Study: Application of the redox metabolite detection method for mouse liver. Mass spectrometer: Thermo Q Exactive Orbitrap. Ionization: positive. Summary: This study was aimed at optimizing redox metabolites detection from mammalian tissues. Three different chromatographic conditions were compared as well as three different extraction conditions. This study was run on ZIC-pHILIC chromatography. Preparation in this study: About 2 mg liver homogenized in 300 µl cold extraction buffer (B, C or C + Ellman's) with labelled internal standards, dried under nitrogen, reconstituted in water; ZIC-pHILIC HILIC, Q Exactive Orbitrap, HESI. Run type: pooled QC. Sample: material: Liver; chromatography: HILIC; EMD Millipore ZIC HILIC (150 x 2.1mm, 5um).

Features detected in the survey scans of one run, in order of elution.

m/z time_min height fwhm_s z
175.133 16.28 1.9e4 11 -
234.134 16.28 1.8e4 21 -
83.086 16.28 1.7e4 18 -
161.093 16.28 1.3e4 17 -
342.170 16.28 1.2e4 8 -
760.219 16.30 2.3e4 151 -
624.235 16.30 2.2e4 9 -
88.112 16.30 2.1e4 39 -
342.861 16.30 2.0e4 9 -
374.857 16.30 1.8e4 30 -
294.122 16.30 1.7e4 30 -
212.149 16.30 1.6e4 24 -
155.982 16.30 1.6e4 23 -
157.086 16.30 1.5e4 8 -
336.310 16.30 1.4e4 11 -
145.122 16.30 1.3e4 14 -
235.154 16.33 2.1e4 72 -
213.149 16.33 1.7e4 12 -
340.882 16.33 1.4e4 12 -
116.002 16.35 2.4e4 78 -
262.165 16.35 1.7e4 14 -
279.180 16.35 1.6e4 12 -
422.338 16.35 1.6e4 30 -
297.948 16.35 1.3e4 9 -
580.323 16.38 3.3e4 72 -
211.097 16.38 2.4e4 18 -
203.223 16.38 1.8e4 12 -
535.265 16.40 2.9e4 33 -
220.133 16.40 2.8e4 103 -
223.064 16.40 2.0e4 57 -
201.160 16.40 1.7e4 21 -
141.128 16.40 1.5e4 17 -
210.113 16.40 1.5e4 17 -
117.102 16.43 2.8e4 181 -
340.916 16.43 1.8e4 29 -
358.201 16.43 1.8e4 18 -
164.128 16.43 1.7e4 23 -
468.389 16.43 1.7e4 32 -
230.140 16.43 1.6e4 35 -
120.102 16.43 1.3e4 12 -
229.143 16.43 1.3e4 12 -
136.076 16.45 2.9e4 214 -
224.186 16.45 2.0e4 42 -
409.183 16.45 1.8e4 17 -
266.915 16.45 1.8e4 23 -
254.175 16.45 1.7e4 23 -
164.136 16.48 3.0e4 259 -
437.345 16.48 1.9e4 30 -
145.134 16.48 1.9e4 35 -
118.065 16.48 1.8e4 26 -
499.205 16.48 1.8e4 38 -
234.149 16.48 1.7e4 26 -
412.850 16.48 1.7e4 12 -
168.102 16.48 1.6e4 15 -
176.989 16.48 1.5e4 8 -
260.997 16.48 1.4e4 11 -
175.112 16.48 1.4e4 14 -
199.133 16.48 1.3e4 9 -
98.984 16.50 5.2e4 30 -
158.165 16.50 2.4e4 66 -
350.326 16.50 2.2e4 21 -
539.164 16.50 2.1e4 47 -
364.136 16.50 1.9e4 17 -
360.362 16.50 1.5e4 9 -
137.060 16.50 1.3e4 11 -
238.099 16.53 2.5e4 163 -
162.113 16.53 2.5e4 20 -
708.488 16.53 2.0e4 18 -
270.279 16.53 2.0e4 14 -
256.176 16.53 1.5e4 18 -
220.199 16.55 1.9e4 21 -
302.869 16.55 1.9e4 26 -
137.025 16.58 2.0e4 32 -
88.112 16.58 1.8e4 39 -
124.059 16.58 1.6e4 9 -
127.075 16.60 3.7e4 181 -
125.038 16.60 1.9e4 17 -
230.175 16.60 1.8e4 8 -
832.239 16.60 1.8e4 27 -
162.100 16.60 1.8e4 41 -
196.126 16.60 1.7e4 18 -
173.081 16.60 1.5e4 11 -
82.014 16.63 3.2e4 11 -
111.117 16.63 2.0e4 17 -
112.076 16.63 1.6e4 18 -
114.055 16.65 1.7e4 15 -
117.960 16.65 1.6e4 9 -
376.060 16.65 1.3e4 24 -
129.091 16.68 1.9e4 39 -
177.977 16.68 1.9e4 17 -
298.922 16.68 1.8e4 9 -
152.071 16.70 2.0e4 26 -
159.100 16.70 1.8e4 38 -
133.086 16.70 1.7e4 23 -
118.065 16.70 1.7e4 32 -
227.128 16.70 1.4e4 17 -
170.154 16.70 1.2e4 12 -
222.149 16.70 1.2e4 18 -
208.191 16.73 4.6e4 257 -
223.064 16.73 2.0e4 100 -
